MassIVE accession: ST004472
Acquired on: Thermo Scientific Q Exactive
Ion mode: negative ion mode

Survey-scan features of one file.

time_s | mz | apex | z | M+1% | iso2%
848 | 596.051 | 2.1e5 | - | - | -
848 | 400.020 | 2.1e5 | - | - | -
848 | 198.074 | 1.9e5 | - | - | -
848 | 546.036 | 1.8e5 | - | - | -
848 | 344.813 | 1.7e5 | - | - | -
848 | 852.949 | 1.1e5 | - | - | -
849 | 448.003 | 4.7e5 | - | - | -
849 | 676.963 | 3.1e5 | - | - | -
849 | 837.979 | 2.0e5 | - | - | -
849 | 446.063 | 2.0e5 | - | - | -
849 | 247.984 | 1.8e5 | - | - | -
849 | 934.951 | 1.1e5 | - | - | -
850 | 209.999 | 2.5e5 | - | - | -
850 | 612.009 | 1.7e5 | - | - | -
850 | 504.969 | 1.7e5 | - | - | -
850 | 292.003 | 9.9e4 | - | - | -
851 | 122.022 | 6.5e5 | - | - | -
851 | 297.106 | 3.5e5 | - | - | -
851 | 568.984 | 3.2e5 | - | - | -
851 | 635.962 | 3.1e5 | - | - | -
851 | 275.125 | 3.0e5 | - | - | -
851 | 650.984 | 2.5e5 | - | - | -
851 | 319.089 | 2.4e5 | - | - | -
851 | 401.091 | 2.2e5 | - | - | -
851 | 512.985 | 2.1e5 | - | - | -
851 | 267.090 | 1.9e5 | - | - | -
851 | 576.973 | 1.7e5 | - | - | -
851 | 100.009 | 1.3e5 | - | - | -
851 | 747.488 | 1.3e5 | - | - | -
852 | 746.986 | 6.3e5 | - | - | -
852 | 918.977 | 4.9e5 | - | - | -
852 | 553.987 | 4.8e5 | - | - | -
852 | 435.152 | 3.7e5 | - | - | -
852 | 601.008 | 2.8e5 | - | - | -
852 | 794.964 | 2.2e5 | - | - | -
852 | 624.484 | 2.0e5 | - | - | -
853 | 280.978 | 6.4e5 | - | - | -
853 | 668.976 | 5.9e5 | - | - | -
853 | 622.991 | 5.0e5 | - | - | -
853 | 413.170 | 4.8e5 | - | - | -
853 | 758.965 | 2.9e5 | - | - | -
853 | 717.963 | 2.8e5 | - | - | -
853 | 289.010 | 2.6e5 | - | - | -
853 | 579.026 | 2.5e5 | - | - | -
853 | 97.026 | 2.4e5 | - | - | -
853 | 840.970 | 2.3e5 | - | - | -
853 | 799.967 | 2.2e5 | - | - | -
854 | 635.013 | 6.1e5 | - | - | -
854 | 832.981 | 4.0e5 | - | - | -
854 | 364.978 | 3.3e5 | - | - | -
854 | 694.006 | 2.8e5 | - | - | -
854 | 351.993 | 2.4e5 | - | - | -
854 | 495.173 | 2.4e5 | - | - | -
854 | 874.484 | 2.4e5 | - | - | -
854 | 471.007 | 1.9e5 | - | - | -
855 | 650.011 | 6.2e5 | - | - | -
855 | 353.149 | 4.7e5 | - | - | -
855 | 623.981 | 4.3e5 | - | - | -
855 | 776.006 | 4.1e5 | - | - | -
855 | 586.973 | 3.9e5 | - | - | -
855 | 705.984 | 3.8e5 | - | - | -
855 | 569.005 | 3.5e5 | - | - | -
855 | 735.005 | 3.4e5 | - | - | -
855 | 860.994 | 3.0e5 | - | - | -
855 | 227.086 | 3.0e5 | - | - | -
855 | 594.988 | 2.9e5 | - | - | -
855 | 545.971 | 2.5e5 | - | - | -
855 | 805.027 | 2.4e5 | - | - | -
855 | 704.993 | 2.2e5 | - | - | -
855 | 598.002 | 2.0e5 | - | - | -
855 | 728.022 | 1.2e5 | - | - | -
855 | 345.220 | 1.2e5 | - | - | -
855 | 910.990 | 1.1e5 | - | - | -
856 | 533.991 | 8.1e5 | - | - | -
856 | 836.977 | 7.1e5 | - | - | -
856 | 696.989 | 6.3e5 | - | - | -
856 | 926.965 | 5.8e5 | - | - | -
856 | 487.001 | 5.5e5 | - | - | -
856 | 750.979 | 5.1e5 | - | - | -
856 | 844.962 | 5.0e5 | - | - | -
856 | 198.975 | 4.8e5 | - | - | -
856 | 778.991 | 4.7e5 | - | - | -
856 | 627.975 | 4.7e5 | 2 | 47 | -
856 | 709.978 | 4.3e5 | 2 | 52 | -
856 | 791.981 | 4.2e5 | - | - | -
856 | 862.505 | 2.7e5 | - | - | -
856 | 141.054 | 2.6e5 | - | - | -
856 | 787.987 | 2.4e5 | - | - | -
856 | 196.994 | 2.3e5 | - | - | -
856 | 446.980 | 1.8e5 | - | - | -
856 | 263.148 | 1.1e5 | - | - | -
857 | 141.965 | 5.1e5 | - | - | -
857 | 530.006 | 3.8e5 | - | - | -
857 | 817.007 | 3.6e5 | - | - | -
857 | 914.984 | 3.2e5 | - | - | -
857 | 669.477 | 2.9e5 | - | - | -
857 | 690.993 | 2.3e5 | - | - | -
859 | 858.011 | 2.9e5 | - | - | -
859 | 554.012 | 2.3e5 | - | - | -
859 | 511.027 | 1.6e5 | - | - | -
859 | 203.032 | 1.1e5 | - | - | -
860 | 657.497 | 6.4e5 | - | - | -
860 | 493.993 | 6.3e5 | - | - | -
860 | 895.016 | 5.9e5 | - | - | -
860 | 674.035 | 5.3e5 | - | - | -
860 | 447.062 | 4.0e5 | - | - | -
860 | 828.987 | 3.9e5 | - | - | -
860 | 814.017 | 3.6e5 | - | - | -
860 | 778.068 | 3.4e5 | - | - | -
860 | 899.009 | 3.1e5 | - | - | -
860 | 283.028 | 2.8e5 | - | - | -
860 | 853.051 | 2.6e5 | - | - | -
860 | 817.942 | 2.5e5 | - | - | -
860 | 933.025 | 1.3e5 | - | - | -
861 | 549.951 | 7.5e5 | - | - | -
861 | 585.040 | 7.1e5 | - | - | -
861 | 626.041 | 6.8e5 | - | - | -
861 | 713.958 | 6.5e5 | - | - | -
861 | 333.028 | 5.2e5 | - | - | -
861 | 305.570 | 4.9e5 | - | - | -
861 | 544.038 | 4.8e5 | - | - | -
861 | 689.045 | 4.2e5 | - | - | -
861 | 575.494 | 4.1e5 | - | - | -
861 | 651.010 | 3.8e5 | - | - | -
861 | 141.050 | 3.8e5 | - | - | -
861 | 873.982 | 3.7e5 | - | - | -
861 | 334.025 | 3.7e5 | - | - | -
861 | 737.064 | 3.7e5 | - | - | -
861 | 771.048 | 3.7e5 | - | - | -
861 | 347.020 | 3.7e5 | - | - | -
861 | 602.483 | 3.6e5 | - | - | -
861 | 425.080 | 3.0e5 | - | - | -
861 | 355.010 | 2.7e5 | - | - | -
861 | 766.489 | 2.7e5 | - | - | -
861 | 863.003 | 2.7e5 | - | - | -
861 | 795.960 | 2.6e5 | - | - | -
861 | 294.984 | 2.5e5 | - | - | -
861 | 226.027 | 1.6e5 | - | - | -
861 | 735.940 | 1.6e5 | - | - | -
861 | 593.023 | 1.5e5 | - | - | -
861 | 691.042 | 1.5e5 | - | - | -
861 | 265.016 | 1.5e5 | - | - | -
862 | 426.022 | 6.7e5 | - | - | -
862 | 923.098 | 5.2e5 | - | - | -
862 | 143.107 | 3.9e5 | - | - | -
862 | 655.063 | 3.8e5 | - | - | -
862 | 708.044 | 3.8e5 | - | - | -
862 | 592.027 | 3.2e5 | - | - | -
862 | 887.029 | 2.8e5 | - | - | -
862 | 733.013 | 2.8e5 | - | - | -
862 | 614.061 | 2.6e5 | - | - | -
862 | 429.023 | 2.6e5 | - | - | -
862 | 438.478 | 2.5e5 | - | - | -
862 | 831.048 | 1.3e5 | - | - | -
862 | 561.983 | 1.2e5 | - | - | -
862 | 708.945 | 1.2e5 | - | - | -
864 | 82.003 | 5.7e5 | - | - | -
864 | 520.481 | 4.9e5 | - | - | -
864 | 444.984 | 4.7e5 | - | - | -
864 | 561.482 | 4.3e5 | - | - | -
864 | 479.479 | 3.2e5 | - | - | -
864 | 544.940 | 3.1e5 | - | - | -
864 | 488.983 | 2.9e5 | - | - | -
864 | 573.017 | 1.4e5 | - | - | -
864 | 255.233 | 1.4e5 | - | - | -
864 | 819.066 | 1.2e5 | - | - | -
865 | 209.004 | 6.4e5 | - | - | -
865 | 390.034 | 6.4e5 | - | - | -
865 | 760.095 | 4.2e5 | - | - | -
865 | 539.956 | 4.0e5 | - | - | -
865 | 505.987 | 3.9e5 | - | - | -
865 | 424.898 | 3.4e5 | - | - | -
865 | 918.948 | 3.2e5 | - | - | -
865 | 667.042 | 3.2e5 | - | - | -
866 | 380.934 | 6.3e5 | - | - | -
866 | 727.478 | 4.6e5 | - | - | -
866 | 645.475 | 4.4e5 | - | - | -
866 | 242.965 | 4.3e5 | - | - | -
866 | 670.906 | 4.3e5 | - | - | -
866 | 462.937 | 4.2e5 | - | - | -
866 | 797.960 | 3.8e5 | - | - | -
866 | 643.485 | 3.7e5 | 2 | 72 | -
866 | 439.021 | 3.5e5 | - | - | -
866 | 521.969 | 3.3e5 | - | - | -
866 | 673.952 | 3.3e5 | - | - | -
866 | 779.960 | 3.1e5 | - | - | -
866 | 626.944 | 1.6e5 | - | - | -
866 | 74.024 | 1.5e5 | - | - | -
866 | 894.931 | 1.3e5 | - | - | -
866 | 858.511 | 1.3e5 | - | - | -
866 | 343.982 | 1.3e5 | - | - | -
868 | 588.904 | 5.0e5 | - | - | -
868 | 879.001 | 3.8e5 | 2 | 119 | -
868 | 402.916 | 2.8e5 | - | - | -
868 | 684.487 | 2.6e5 | - | - | -
868 | 812.931 | 1.1e5 | - | - | -
869 | 591.991 | 6.6e5 | - | - | -
869 | 808.979 | 5.9e5 | - | - | -
869 | 856.977 | 4.9e5 | - | - | -
869 | 838.501 | 4.2e5 | - | - | -
